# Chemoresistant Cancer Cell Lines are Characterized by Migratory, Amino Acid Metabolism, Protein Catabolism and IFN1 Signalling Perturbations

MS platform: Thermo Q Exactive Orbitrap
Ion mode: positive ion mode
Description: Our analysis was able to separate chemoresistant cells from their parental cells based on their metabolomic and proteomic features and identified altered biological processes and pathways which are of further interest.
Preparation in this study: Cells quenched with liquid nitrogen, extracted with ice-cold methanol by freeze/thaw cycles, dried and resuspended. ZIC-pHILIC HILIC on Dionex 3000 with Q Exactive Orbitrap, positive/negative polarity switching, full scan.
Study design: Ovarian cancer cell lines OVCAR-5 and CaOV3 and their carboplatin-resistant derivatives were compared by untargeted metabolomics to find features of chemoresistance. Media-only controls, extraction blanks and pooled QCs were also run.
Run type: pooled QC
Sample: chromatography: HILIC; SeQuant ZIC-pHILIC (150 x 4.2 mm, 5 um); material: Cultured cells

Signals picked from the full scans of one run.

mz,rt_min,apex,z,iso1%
362.0832,13.86,3.3e6,-,-
280.0665,13.86,3.2e6,-,-
470.0387,13.86,3.1e6,-,-
258.1695,13.86,2.9e6,-,-
198.9745,13.86,2.8e6,-,-
166.0624,13.86,1.5e6,-,-
273.0943,13.87,3.1e6,-,-
455.3493,13.87,1.5e6,-,-
267.0432,13.87,1.2e6,-,-
170.0576,13.89,3.5e6,-,-
283.1101,13.89,1.7e6,-,-
191.1027,13.89,1.4e6,-,-
616.0183,13.89,1.2e6,-,-
306.0892,13.89,1.2e6,-,-
90.0550,13.90,2.2e6,-,-
448.0564,13.90,2.0e6,-,-
205.0785,13.90,1.0e6,-,-
227.0505,13.92,3.5e6,-,-
204.0870,13.92,1.4e6,-,-
311.0322,13.92,1.3e6,-,-
284.1334,13.92,1.3e6,-,-
235.0802,13.93,1.3e6,-,-
186.0769,13.93,8.4e5,-,-
171.0959,13.95,1.5e6,-,-
200.1133,13.95,1.3e6,-,-
168.0769,13.96,1.1e6,-,-
147.0221,13.96,1.1e6,-,-
206.0556,13.98,3.6e6,-,-
165.0758,13.98,1.2e6,-,-
230.0786,13.98,8.3e5,-,-
144.9666,13.99,1.4e6,-,-
281.8205,13.99,1.3e6,-,-
273.1080,13.99,9.8e5,-,-
413.7780,14.01,4.4e6,-,-
128.9691,14.01,1.1e6,-,-
331.1107,14.02,1.5e6,-,-
328.8421,14.04,1.5e6,-,-
323.8500,14.04,1.2e6,-,-
229.1181,14.04,1.2e6,-,-
144.9925,14.05,2.5e6,-,-
144.9988,14.05,1.8e6,-,-
144.9613,14.05,1.6e6,-,-
128.9361,14.05,8.9e5,-,-
146.9601,14.05,7.9e5,-,-
174.0874,14.07,2.6e6,-,-
144.9941,14.07,2.5e6,-,-
144.9703,14.07,2.5e6,-,-
261.1443,14.07,1.5e6,-,-
283.8183,14.07,1.3e6,-,-
144.9365,14.07,1.1e6,-,-
124.0870,14.07,1.0e6,-,-
175.1191,14.07,1.0e6,-,-
273.0405,14.07,8.6e5,-,-
148.0428,14.08,1.6e6,-,-
402.1439,14.08,1.4e6,-,-
233.0631,14.08,8.8e5,-,-
177.0693,14.10,3.1e6,-,-
202.0688,14.10,1.5e6,-,-
663.8469,14.10,1.1e6,-,-
145.0305,14.10,1.1e6,-,-
212.8972,14.10,9.1e5,-,-
325.8485,14.11,1.7e6,-,-
194.1176,14.11,1.6e6,-,-
276.7280,14.11,9.7e5,-,-
327.8466,14.11,8.8e5,-,-
146.9925,14.13,1.1e6,-,-
194.8858,14.14,4.1e6,-,-
144.9727,14.14,2.3e6,-,-
968.7741,14.14,2.2e6,-,-
144.9666,14.14,1.6e6,-,-
335.0947,14.14,1.4e6,-,-
263.0737,14.14,1.2e6,-,-
789.8186,14.14,1.1e6,-,-
146.9683,14.14,1.1e6,-,-
747.8279,14.14,1.0e6,-,-
145.0274,14.14,9.3e5,-,-
251.1236,14.16,3.7e6,-,-
946.7923,14.16,2.1e6,-,-
552.8105,14.16,1.6e6,-,-
592.8301,14.16,1.5e6,-,-
220.0816,14.16,1.4e6,-,-
210.8988,14.16,1.2e6,-,-
822.7916,14.16,1.2e6,-,-
128.9399,14.16,1.1e6,-,-
215.0355,14.16,9.5e5,-,-
306.0617,14.17,2.0e6,-,-
146.1653,14.17,1.3e6,-,-
196.8847,14.17,1.2e6,-,-
698.7913,14.17,8.8e5,-,-
358.8935,14.19,1.8e6,-,-
252.1076,14.19,1.4e6,-,-
144.9598,14.19,1.4e6,-,-
145.0028,14.19,1.2e6,-,-
128.9355,14.19,1.0e6,-,-
95.0605,14.19,8.4e5,-,-
800.8112,14.20,4.8e6,1,16
570.8471,14.20,4.0e6,-,-
884.7925,14.20,4.0e6,-,-
370.0125,14.20,2.7e6,-,-
105.0423,14.20,1.3e6,-,-
